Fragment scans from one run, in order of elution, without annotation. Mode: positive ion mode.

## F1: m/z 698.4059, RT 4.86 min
{216.0992, 18}; {225.1193, 7}; {229.1537, 50}; {230.1548, 7}; {243.1320, 7}; {244.0922, 65}; {244.1404, 8}; {245.0930, 13}; {262.1213, 11}; {298.1366, 9}; {322.1419, 7}; {329.1845, 11}; {340.1468, 6}; {357.1748, 100}; {358.1765, 19}; {470.2656, 18}; {471.2521, 6}; {475.1732, 6}

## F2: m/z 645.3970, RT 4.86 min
{120.0827, 26}; {133.0904, 14}; {159.0925, 21}; {173.0798, 16}; {201.1229, 15}; {212.1431, 14}; {215.1394, 94}; {217.1060, 13}; {226.1120, 17}; {229.1549, 13}; {233.1682, 48}; {261.1588, 68}; {316.1140, 15}; {332.1938, 100}; {333.2040, 17}; {393.2102, 14}; {403.2705, 15}; {431.2662, 13}

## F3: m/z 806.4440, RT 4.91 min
{120.0818, 4}; {187.1437, 3}; {203.1016, 20}; {217.1338, 4}; {219.1489, 10}; {245.1279, 6}; {247.1425, 19}; {248.1495, 4}; {262.1650, 3}; {300.1552, 100}; {301.1581, 11}; {360.2261, 13}; {361.2276, 5}; {447.2239, 10}; {491.2576, 4}; {507.2966, 4}; {604.3532, 3}; {806.4434, 4}

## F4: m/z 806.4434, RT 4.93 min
{120.0822, 4}; {203.1021, 23}; {217.1332, 5}; {219.1488, 8}; {233.1631, 4}; {245.1280, 6}; {247.1435, 26}; {248.1456, 6}; {261.1606, 5}; {300.1555, 100}; {301.1582, 19}; {302.1555, 5}; {344.1977, 4}; {360.2292, 13}; {447.2194, 9}; {604.3513, 3}; {605.3566, 3}; {806.4484, 4}

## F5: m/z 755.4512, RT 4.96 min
{125.0715, 8}; {169.1330, 11}; {197.1300, 28}; {246.1432, 7}; {256.1457, 20}; {263.1402, 31}; {264.1435, 12}; {284.1397, 43}; {296.1989, 33}; {360.1924, 100}; {361.1965, 24}; {367.2720, 9}; {383.2084, 18}; {393.2509, 7}; {395.2642, 13}; {529.2809, 41}; {530.2806, 19}; {755.4555, 12}

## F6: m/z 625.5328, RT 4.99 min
{110.0724, 8}; {120.0813, 27}; {167.0818, 7}; {175.0863, 9}; {201.1241, 9}; {229.1183, 15}; {235.1084, 34}; {263.1014, 13}; {281.1274, 6}; {326.1562, 7}; {393.9727, 9}; {413.9762, 9}; {475.9947, 6}; {477.9913, 6}; {540.0085, 20}; {541.0079, 9}; {622.0319, 100}; {623.0360, 78}

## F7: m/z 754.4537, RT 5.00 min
{120.0799, 14}; {169.1346, 15}; {197.1293, 22}; {229.1171, 10}; {263.1046, 8}; {263.1397, 24}; {284.1400, 20}; {287.1414, 9}; {296.1957, 54}; {360.1925, 100}; {361.1958, 35}; {367.2698, 9}; {383.2063, 12}; {395.2701, 23}; {459.2714, 9}; {492.3192, 9}; {529.2767, 15}; {754.4475, 19}

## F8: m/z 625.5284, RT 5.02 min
{110.0711, 8}; {120.0799, 11}; {121.0825, 4}; {201.1249, 4}; {223.1564, 5}; {229.1158, 5}; {235.1071, 7}; {263.0995, 7}; {351.9634, 5}; {415.9747, 5}; {475.9912, 10}; {477.9876, 12}; {495.2463, 5}; {540.0037, 20}; {541.0108, 11}; {558.0178, 8}; {622.0275, 100}; {623.0306, 59}

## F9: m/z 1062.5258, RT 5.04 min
{101.0691, 10}; {120.0822, 15}; {204.0841, 9}; {226.1192, 28}; {227.1164, 9}; {229.1584, 12}; {243.1467, 11}; {333.1606, 19}; {355.1600, 100}; {358.1980, 11}; {480.2289, 12}; {483.2137, 13}; {583.3077, 94}; {584.3167, 29}; {687.3137, 17}; {730.3726, 14}; {834.3859, 26}; {1062.5251, 71}

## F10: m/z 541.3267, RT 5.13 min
{117.0754, 15}; {141.1037, 18}; {145.0977, 21}; {159.0471, 15}; {168.1068, 18}; {187.1122, 19}; {197.1304, 18}; {199.1096, 20}; {205.1014, 19}; {261.1445, 15}; {271.1290, 19}; {272.1282, 20}; {277.1528, 14}; {285.1558, 15}; {299.1332, 19}; {367.2203, 17}; {525.2665, 18}; {541.3257, 100}

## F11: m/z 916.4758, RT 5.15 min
{126.0529, 8}; {155.0825, 8}; {229.1565, 36}; {233.1662, 8}; {245.1132, 28}; {261.1572, 19}; {286.1752, 13}; {331.1577, 10}; {360.2288, 8}; {383.2268, 100}; {384.2310, 21}; {489.2356, 14}; {506.2607, 7}; {530.2916, 11}; {534.2533, 21}; {560.2700, 7}; {675.3879, 8}; {916.4817, 18}

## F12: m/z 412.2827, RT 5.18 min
{121.1042, 24}; {145.1040, 42}; {158.0769, 23}; {168.1362, 24}; {197.1068, 23}; {204.1024, 22}; {211.1511, 20}; {212.1082, 21}; {226.1095, 30}; {233.1158, 83}; {239.1218, 26}; {240.1249, 49}; {254.1261, 100}; {258.0418, 23}; {275.1278, 54}; {281.1314, 33}; {299.1425, 43}; {332.1412, 25}

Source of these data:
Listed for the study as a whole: Homo sapiens, Rattus norvegicus
Mass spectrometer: maXis
Preparation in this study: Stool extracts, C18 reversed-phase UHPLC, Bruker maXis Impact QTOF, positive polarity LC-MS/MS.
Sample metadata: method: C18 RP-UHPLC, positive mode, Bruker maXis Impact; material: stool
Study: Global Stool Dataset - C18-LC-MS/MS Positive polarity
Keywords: Stool
